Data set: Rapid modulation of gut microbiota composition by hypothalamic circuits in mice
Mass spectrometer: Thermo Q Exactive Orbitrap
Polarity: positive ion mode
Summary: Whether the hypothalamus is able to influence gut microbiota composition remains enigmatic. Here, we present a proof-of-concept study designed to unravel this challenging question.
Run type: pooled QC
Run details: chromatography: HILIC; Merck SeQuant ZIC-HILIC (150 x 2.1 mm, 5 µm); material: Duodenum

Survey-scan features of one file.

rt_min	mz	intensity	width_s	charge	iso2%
7.52	246.1698	1.4e5	26	-	-
7.52	500.3434	1.3e5	36	-	-
7.52	218.1035	1.2e5	16	-	-
7.52	110.0600	1.1e5	13	-	-
7.52	224.0116	8.2e4	29	-	-
7.52	367.1277	8.2e4	20	-	-
7.52	332.2176	7.6e4	23	-	-
7.52	83.0725	7.0e4	65	-	-
7.52	315.1656	6.8e4	23	-	-
7.52	180.1018	5.4e4	23	-	-
7.52	213.1233	5.0e4	29	-	-
7.52	95.0564	5.0e4	26	-	-
7.58	415.2910	1.5e6	20	1	-
7.58	535.3043	7.3e5	13	-	-
7.58	118.1226	7.1e5	20	-	-
7.58	494.3602	6.3e5	10	-	-
7.58	532.2939	3.4e5	13	-	-
7.58	122.0964	3.0e5	49	-	-
7.58	86.0599	2.2e5	62	-	-
7.58	586.3597	2.1e5	20	-	-
7.58	141.1023	1.3e5	36	-	-
7.58	145.1334	1.2e5	55	-	-
7.58	147.9837	1.2e5	39	-	-
7.58	168.0654	1.1e5	10	-	-
7.58	374.2531	1.1e5	29	-	-
7.58	529.2614	9.6e4	13	-	-
7.58	245.1857	8.6e4	16	-	-
7.58	604.3158	8.0e4	29	-	-
7.58	190.1437	7.3e4	13	-	-
7.58	525.3030	6.5e4	26	-	-
7.58	197.0008	5.0e4	29	-	-
7.63	130.1590	1.6e6	55	1	-
7.63	464.3132	1.3e6	10	-	-
7.63	182.0481	1.2e6	13	-	-
7.63	413.2754	7.1e5	19	-	-
7.63	70.0652	4.4e5	42	-	-
7.63	792.5521	2.5e5	13	-	-
7.63	500.3038	1.9e5	20	-	-
7.63	232.1675	1.7e5	13	-	-
7.63	517.3304	1.1e5	10	-	-
7.63	125.0710	9.5e4	42	-	-
7.63	127.0865	7.8e4	52	-	-
7.63	67.0292	7.7e4	95	-	-
7.63	81.0253	5.7e4	88	-	-
7.63	72.0793	5.0e4	46	-	-
7.69	84.0574	1.2e6	59	-	-
7.69	318.1808	1.1e6	13	-	-
7.69	304.2112	4.2e5	13	-	-
7.69	142.0263	3.1e5	19	-	-
7.69	64.0160	2.9e5	62	-	-
7.69	171.1491	2.6e5	59	-	-
7.69	614.3303	2.5e5	16	-	-
7.69	103.9551	2.1e5	42	-	-
7.69	288.1917	2.0e5	16	-	-
7.69	459.3172	1.9e5	20	-	-
7.69	445.2476	1.7e5	23	-	-
7.69	501.2668	1.3e5	23	-	-
7.69	230.1863	1.2e5	16	-	-
7.69	142.0863	1.1e5	32	-	-
7.69	122.0600	9.9e4	39	-	-
7.69	83.0483	9.0e4	19	-	-
7.69	111.0553	8.6e4	52	-	-
7.69	82.0527	8.6e4	75	-	-
7.69	83.0470	7.1e4	105	-	-
7.69	89.0790	6.4e4	49	-	-
7.74	376.2226	1.1e6	16	1	-
7.74	679.3826	7.6e5	10	-	-
7.74	101.0597	7.1e5	13	-	-
7.74	508.3396	5.7e5	13	-	-
7.74	768.5523	5.1e5	10	1	-
7.74	348.1946	4.8e5	13	-	-
7.74	204.1229	4.4e5	16	-	-
7.74	102.0549	2.7e5	102	-	-
7.74	60.0804	2.5e5	13	-	-
7.74	96.0807	2.0e5	19	-	-
7.74	185.1284	1.5e5	29	-	-
7.74	102.1277	1.5e5	29	-	-
7.74	174.1274	1.5e5	59	-	-
7.74	89.5065	1.2e5	16	-	-
7.74	129.1021	1.0e5	36	-	-
7.74	111.0201	9.8e4	59	-	-
7.74	71.0492	7.8e4	29	-	-
7.74	76.0394	7.7e4	72	-	-
7.74	256.1752	7.4e4	55	-	-
7.74	92.0368	7.3e4	39	-	-
7.74	130.0611	6.9e4	36	-	-
7.74	68.0451	6.2e4	19	-	-
7.74	123.0996	5.6e4	29	-	-
7.79	188.1279	1.3e6	13	-	-
7.79	507.2731	9.5e5	13	-	-
7.79	297.1263	7.8e5	10	-	-
7.79	304.1022	6.0e5	16	-	-
7.79	122.0270	4.5e5	42	-	-
7.79	274.1756	3.7e5	19	-	-
7.79	447.2618	2.6e5	19	-	-
7.79	160.1481	2.1e5	16	-	-
7.79	506.3237	2.0e5	16	-	-
7.79	360.1939	1.6e5	29	-	-
7.79	473.2757	1.3e5	32	-	-
7.79	171.1128	1.2e5	16	-	-
7.79	130.5332	1.1e5	23	-	-
7.79	105.9534	1.0e5	52	-	-
7.79	128.0706	9.2e4	16	-	-
7.79	69.0448	7.5e4	39	-	-
7.85	352.1650	8.4e5	10	-	-
7.85	394.1792	8.1e5	13	-	-
7.85	267.1336	4.9e5	10	-	-
7.85	83.0810	4.5e5	52	-	-
7.85	128.0819	4.4e5	16	-	-
7.85	395.2899	3.9e5	13	-	-
7.85	476.2762	2.3e5	13	-	-
7.85	360.2018	2.2e5	26	-	-
7.85	160.1094	1.9e5	19	-	-
7.85	459.2627	1.6e5	19	-	-
7.85	526.3588	1.2e5	16	-	-
7.85	90.0913	1.0e5	59	-	-
7.85	131.5334	9.9e4	65	-	-
7.85	93.0447	7.4e4	75	-	-
7.85	206.0845	6.6e4	16	-	-
7.90	110.0200	8.8e5	62	-	-
7.90	343.2950	6.9e5	13	-	-
7.90	449.2757	5.4e5	16	-	-
7.90	138.0913	3.9e5	13	-	-
7.90	427.2910	2.9e5	10	-	-
7.90	546.3285	2.7e5	13	-	-
7.90	542.3546	2.1e5	10	-	-
7.90	109.0760	1.6e5	16	-	-
7.90	82.0417	1.4e5	65	-	-
7.90	290.1957	1.3e5	13	-	-
7.90	85.0760	5.9e4	29	-	-
7.90	109.0223	5.8e4	26	-	-
7.95	401.2754	1.7e6	13	1	-
7.95	102.0913	1.5e6	36	1	-
7.95	88.0757	1.4e6	39	-	-
7.95	132.1018	1.4e6	16	-	-
7.95	206.0446	1.0e6	13	-	-
7.95	182.9851	8.8e5	39	-	-
7.95	468.3446	7.9e5	10	-	-
7.95	141.1135	4.4e5	36	-	-
7.95	88.0392	4.2e5	59	-	-
7.95	425.2753	4.0e5	13	-	-
7.95	350.2069	4.0e5	16	-	-
7.95	120.0808	3.0e5	13	-	-
7.95	485.2682	2.2e5	13	-	-
7.95	79.9898	1.4e5	55	-	-
7.95	194.1175	1.3e5	13	-	-
7.95	215.1389	1.0e5	13	-	-
7.95	197.0008	9.4e4	30	-	-
7.95	184.9855	7.9e4	16	-	-
7.95	86.0962	7.8e4	16	-	-
7.95	110.5216	7.3e4	42	-	-
7.95	115.0865	7.1e4	45	-	-
7.95	141.9581	6.6e4	16	-	-
7.95	180.9896	6.2e4	13	-	-
8.01	512.3440	1.1e6	13	-	-
8.01	146.1175	1.0e6	13	-	-
8.01	334.1789	4.8e5	13	-	-
8.01	124.0757	3.9e5	13	-	-
8.01	445.3018	3.6e5	16	1	-
8.01	433.2465	3.3e5	20	-	-
8.01	66.0340	2.1e5	88	-	-
8.01	344.2273	1.6e5	59	-	-
8.01	472.3123	1.6e5	13	-	-
8.01	224.0115	1.2e5	33	-	-
8.01	388.2535	1.2e5	59	-	-
8.01	487.3122	1.1e5	16	-	-
8.01	300.2011	9.2e4	59	-	-
8.01	138.9954	6.5e4	16	-	-
8.01	419.2316	6.4e4	17	-	-
8.06	804.5533	9.5e5	10	-	-
8.06	83.0404	4.3e5	43	-	-
8.06	408.2488	4.1e5	10	-	-
8.06	473.2965	3.4e5	23	-	-
8.06	152.0567	3.2e5	16	-	-
8.06	68.0496	4.9e4	30	-	-
8.12	796.5840	8.6e5	10	-	-
8.12	413.2753	8.0e5	13	1	-
8.12	346.2332	7.2e5	13	1	-
8.12	794.6046	5.9e5	13	1	-
8.12	824.6145	4.6e5	13	-	-
8.12	87.1736	4.1e5	10	-	-
8.12	92.0019	2.7e5	20	-	-
8.18	387.2597	1.1e6	13	1	-
8.18	217.1545	1.1e6	10	-	-
8.18	76.0757	6.8e5	13	-	-
8.18	350.2070	4.8e5	10	-	-
8.18	768.5533	4.7e5	10	-	-
8.18	431.2859	1.8e5	26	-	-
8.18	184.0644	1.2e5	20	-	-
8.18	140.0818	9.9e4	13	-	-
8.23	768.5871	1.0e6	13	1	-
8.23	399.2597	8.4e5	26	1	-
8.23	116.1069	5.0e5	13	-	-
8.23	516.3392	2.3e5	17	-	-
8.23	83.0659	1.1e5	56	-	-
8.29	144.0807	1.5e6	10	-	-
8.29	167.0834	1.0e6	10	-	-
8.29	84.2828	1.0e6	10	-	-
8.29	168.0929	8.1e5	13	-	-
8.29	190.0861	6.8e5	13	-	-
8.29	152.1074	1.2e5	27	-	-
8.34	207.1126	1.4e6	10	-	-
8.34	772.5836	1.2e6	23	1	30
8.34	800.6146	7.0e5	23	1	-
8.34	744.5527	3.4e5	19	-	-
8.40	215.1387	1.6e6	16	-	-
8.40	104.0792	1.3e6	16	-	-
8.40	889.6995	1.1e6	16	1	-
8.40	732.5525	1.1e6	16	-	-
8.40	746.6042	8.9e5	16	-	-
8.40	744.5883	7.4e5	13	-	-
8.40	104.1339	7.2e5	20	-	-
8.40	374.2281	4.3e5	16	-	-
8.40	746.5664	2.3e5	16	-	-
8.40	815.6317	2.1e5	17	-	-
8.45	134.0268	1.6e6	26	-	-
8.45	307.2221	1.0e6	13	-	-
8.45	336.1911	9.6e5	13	-	-
8.50	104.1009	1.4e6	16	-	-
8.50	429.2699	1.3e6	13	1	-
8.50	442.2652	7.7e5	9	-	-
8.50	530.2970	7.3e5	13	-	-
8.50	526.3136	4.1e5	19	-	-
8.50	290.1594	4.1e5	26	-	-
8.50	516.3019	2.9e5	13	-	-
8.50	414.2343	2.4e5	16	-	-
8.50	82.0417	2.1e5	39	-	-
8.50	80.0495	2.1e5	90	-	-
8.56	385.2438	1.4e6	13	1	-
8.56	138.1218	9.3e5	19	-	-
8.56	139.1135	9.0e5	19	-	-
8.56	320.1630	8.9e5	19	-	-
8.56	810.5985	7.9e5	16	-	-
8.56	500.3066	7.3e5	10	-	-
8.56	360.2119	7.2e5	16	-	-
8.56	463.2545	6.4e5	13	-	-
8.56	417.2335	6.0e5	10	-	-
8.56	456.2808	5.1e5	10	-	-
8.56	529.3340	4.8e5	13	-	-
8.56	76.0756	4.6e5	16	-	-
8.56	458.2967	3.1e5	13	-	-
8.56	83.0395	2.7e5	35	-	-
8.56	85.0280	2.3e5	16	-	-
8.56	477.2353	1.5e5	19	-	-
8.61	130.1589	1.4e6	13	-	-
8.61	204.1190	1.4e6	13	1	-
8.61	146.9802	1.1e6	26	-	-
8.61	182.9850	9.2e5	29	-	-
8.61	360.1909	8.6e5	19	-	-
8.61	130.0974	7.5e5	13	-	-
8.61	116.0705	7.3e5	22	-	-
8.61	88.0757	6.9e5	29	-	-
8.61	326.2069	6.6e5	22	-	-
8.61	116.1070	5.2e5	19	-	-
8.61	417.2701	4.5e5	16	-	-
8.61	131.1179	3.6e5	16	-	-
8.61	200.1644	3.1e5	26	-	-
8.61	425.2755	3.0e5	16	-	-
8.61	122.0963	2.6e5	35	-	-
8.61	70.0648	2.5e5	22	-	-
8.61	88.1120	2.4e5	35	-	-
8.61	92.0021	1.5e5	13	-	-
8.66	131.0895	1.5e6	13	-	-
8.66	811.6676	1.5e6	10	-	-
8.66	84.0807	1.3e6	45	-	-
8.66	295.1647	1.1e6	26	-	-
8.66	553.2937	7.2e5	10	-	-
8.66	785.6516	5.3e5	10	-	-
8.66	147.1145	5.3e5	10	-	-
8.66	142.1227	4.2e5	10	-	-
8.66	88.0392	2.8e5	32	-	-
8.66	504.2820	2.8e5	22	-	-
8.66	87.0439	2.8e5	13	-	-
8.66	787.6649	2.6e5	13	-	-
8.66	128.1070	2.3e5	13	-	-
8.66	364.1882	1.7e5	29	-	-
8.66	234.1482	8.9e4	23	-	-
8.66	115.0866	8.5e4	74	-	-
8.72	389.2388	1.7e6	10	1	-
8.72	300.1913	1.5e6	19	1	-
8.72	302.1493	8.5e5	13	1	-
8.72	231.1699	7.4e5	13	-	-
8.72	146.1110	6.9e5	13	-	-
8.72	67.0418	6.4e5	119	-	-
8.72	759.6332	4.9e5	13	1	-
8.72	140.1252	4.0e5	19	-	-
8.72	445.2648	3.4e5	16	-	-
8.72	115.0754	1.4e5	16	-	-
8.72	392.1839	1.2e5	19	-	-
8.72	543.3488	9.2e4	23	-	-
8.77	132.1436	1.7e6	26	-	-
8.77	161.0918	1.6e6	10	-	-
8.77	132.0623	1.4e6	10	-	-
8.77	173.1283	1.3e6	13	-	-
8.77	359.2281	1.2e6	29	-	-
8.77	442.2655	9.3e5	13	-	-
8.77	78.1725	8.4e5	10	-	-
8.77	415.2546	7.1e5	19	-	-
8.77	597.2864	3.1e5	13	-	-
8.77	184.0646	3.0e5	16	-	-
8.77	133.1011	3.0e5	23	-	-
8.77	472.3128	2.2e5	13	-	-
8.77	437.2386	2.2e5	19	-	-
8.83	90.0549	1.4e6	10	-	-
8.83	383.2283	1.2e6	13	-	-
8.83	403.2003	3.9e5	13	-	-
8.83	330.2018	3.5e5	16	-	-
8.83	350.1738	3.4e5	23	-	-
8.83	878.5328	1.8e5	16	-	-
8.83	490.2671	1.2e5	29	-	-
8.83	206.1172	9.6e4	26	-	-
8.88	144.0807	1.6e6	13	-	-
8.88	132.0808	1.3e6	16	-	-
8.88	118.0650	1.1e6	13	-	-
8.88	60.0446	7.5e5	91	-	-
8.88	391.2004	7.4e5	10	-	-
8.88	182.0481	7.2e5	19	-	-
8.88	560.3076	5.7e5	13	1	-
8.88	547.3583	4.1e5	10	-	-
8.88	474.2914	3.7e5	13	-	-
8.88	246.1331	3.1e5	13	-	-
8.88	105.1132	3.0e5	19	-	-
8.88	413.3118	2.2e5	13	-	-
8.88	124.0586	2.1e5	35	-	-
8.88	389.1845	2.0e5	13	-	-
8.88	61.0286	1.9e5	64	-	-
8.88	69.0448	1.6e5	23	-	-
8.88	534.3287	1.6e5	23	-	-
8.88	70.0652	1.2e5	16	-	-
8.93	274.1757	1.1e6	23	1	-
8.93	176.1280	8.3e5	13	-	-
8.93	417.2339	7.5e5	10	-	-
8.93	184.0722	7.2e5	19	-	-
8.93	134.1174	7.0e5	16	-	-
8.93	91.0947	6.0e5	10	-	-
8.93	186.1124	5.0e5	13	-	-
8.93	659.3395	3.6e5	13	1	-
8.93	359.1033	3.2e5	13	-	-
8.93	431.2495	3.0e5	29	-	-
8.93	72.0806	2.3e5	13	-	-
8.93	344.2273	1.8e5	87	-	-
8.93	256.1748	7.2e4	32	-	-
8.99	550.3861	6.5e5	10	-	-
8.99	223.1075	5.7e5	16	-	-
8.99	433.2653	5.0e5	13	1	-
8.99	171.1491	4.0e5	19	-	-
8.99	109.0716	5.3e4	39	-	-
9.04	267.1335	1.2e6	16	-	-
9.04	132.1128	5.6e5	13	-	-
9.04	131.0821	1.7e5	16	-	-
9.10	119.0895	8.7e5	10	-	-
9.10	486.2907	4.2e5	13	-	-
9.10	87.0440	2.8e5	16	-	-
9.10	822.4011	1.1e5	16	-	-
9.10	504.3024	6.2e4	36	-	-
9.15	482.3238	1.7e6	10	-	-
9.15	630.3081	1.4e6	13	-	-
9.15	155.0685	1.4e6	10	-	-
9.15	158.0677	1.4e6	13	-	-
9.15	104.0528	1.2e6	13	-	-
9.15	151.0578	1.1e6	10	-	-
9.15	145.1335	1.1e6	10	-	-
9.15	83.0579	9.2e5	29	-	-
9.15	102.0549	6.2e5	13	-	-
9.15	286.1757	5.9e5	16	1	-
9.15	147.0764	5.5e5	23	-	-
9.15	371.2283	2.4e5	23	-	-
9.15	130.0498	1.8e5	16	-	-
9.15	81.0421	1.4e5	23	-	-
9.15	489.2715	9.1e4	20	-	-
9.15	80.0369	6.7e4	58	-	-
9.20	114.0913	1.4e6	26	1	-
9.20	64.0160	6.3e5	32	-	-
9.20	300.1992	4.3e5	13	-	-
9.20	297.1440	4.2e5	22	1	-
9.20	168.0653	2.9e5	16	-	-
9.20	121.0990	1.9e5	13	-	-
9.20	130.0611	1.8e5	16	-	-
9.20	120.1055	1.8e5	13	-	-
9.20	532.2964	1.6e5	16	-	-
9.20	502.2872	1.5e5	23	-	-
9.20	444.2814	1.4e5	13	-	-
9.20	358.1967	1.2e5	13	-	-
9.20	194.0480	9.4e4	26	-	-
9.20	421.2100	9.1e4	26	-	-
9.20	174.1277	6.0e4	32	-	-
9.26	84.0807	8.4e5	52	-	-
9.26	96.0637	5.1e5	462	-	-
9.26	144.0653	3.5e5	10	-	-
9.26	430.2654	2.0e5	35	-	-
9.26	129.1021	1.7e5	23	-	-
9.26	403.1967	1.6e5	13	-	-
9.26	103.0946	1.2e5	13	-	-
9.26	82.0526	1.2e5	74	-	-
9.26	107.0872	7.7e4	16	-	-
9.31	162.0569	1.1e6	13	-	-
9.31	318.2017	1.1e6	16	1	-
9.31	74.0600	5.9e5	13	-	-
9.31	243.1337	3.5e5	10	-	-
9.31	88.0635	3.4e5	19	-	-
